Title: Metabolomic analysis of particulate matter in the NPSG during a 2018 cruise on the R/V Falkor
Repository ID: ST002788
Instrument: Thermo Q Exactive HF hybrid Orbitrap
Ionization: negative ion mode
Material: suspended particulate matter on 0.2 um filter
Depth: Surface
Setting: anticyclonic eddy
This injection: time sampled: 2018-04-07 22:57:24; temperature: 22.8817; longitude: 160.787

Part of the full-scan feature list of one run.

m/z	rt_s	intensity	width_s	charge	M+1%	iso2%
61.987	5	3.3e7	5	-	-	-
85.998	5	8.7e6	3	-	-	-
253.927	5	5.8e6	5	-	-	-
293.920	5	3.0e6	5	-	-	-
243.919	5	3.0e6	5	-	-	-
177.947	5	2.4e6	5	-	-	-
187.955	5	2.2e6	6	-	-	-
359.892	5	1.9e6	5	-	-	-
399.884	5	1.4e6	5	-	-	-
117.019	5	1.0e6	6	-	-	-
349.883	5	1.0e6	5	-	-	-
82.953	6	4.9e6	4	-	-	-
84.950	6	2.0e6	5	-	-	-
78.918	6	1.6e6	7	-	-	-
80.916	6	1.5e6	7	-	-	-
116.927	7	3.3e7	4	-	-	-
60.008	7	8.0e6	5	-	-	-
96.959	7	6.1e6	3	-	-	-
180.957	7	4.2e6	5	-	-	-
117.928	7	3.5e6	4	-	-	-
246.930	7	2.4e6	4	-	-	-
99.925	7	1.2e6	5	-	-	-
118.926	7	8.9e5	3	-	-	-
100.984	8	2.3e7	11	-	-	-
144.974	8	1.4e7	4	-	-	-
665.779	8	1.4e7	5	-	-	-
140.977	8	5.5e6	22	-	-	-
601.803	8	3.9e6	4	-	-	-
96.987	8	2.6e6	23	-	-	-
100.000	8	1.7e6	5	-	-	-
85.028	8	1.3e6	7	-	-	-
352.894	8	1.1e6	5	-	-	-
312.902	8	1.1e6	4	-	-	-
128.033	8	9.2e5	4	-	-	-
343.897	8	8.1e5	5	-	-	-
400.868	9	9.0e7	6	1	5	-
334.896	9	5.8e7	9	1	3	2
294.904	9	5.7e7	17	1	4	-
162.959	9	4.8e7	39	1	1	-
347.886	9	3.7e7	6	-	-	-
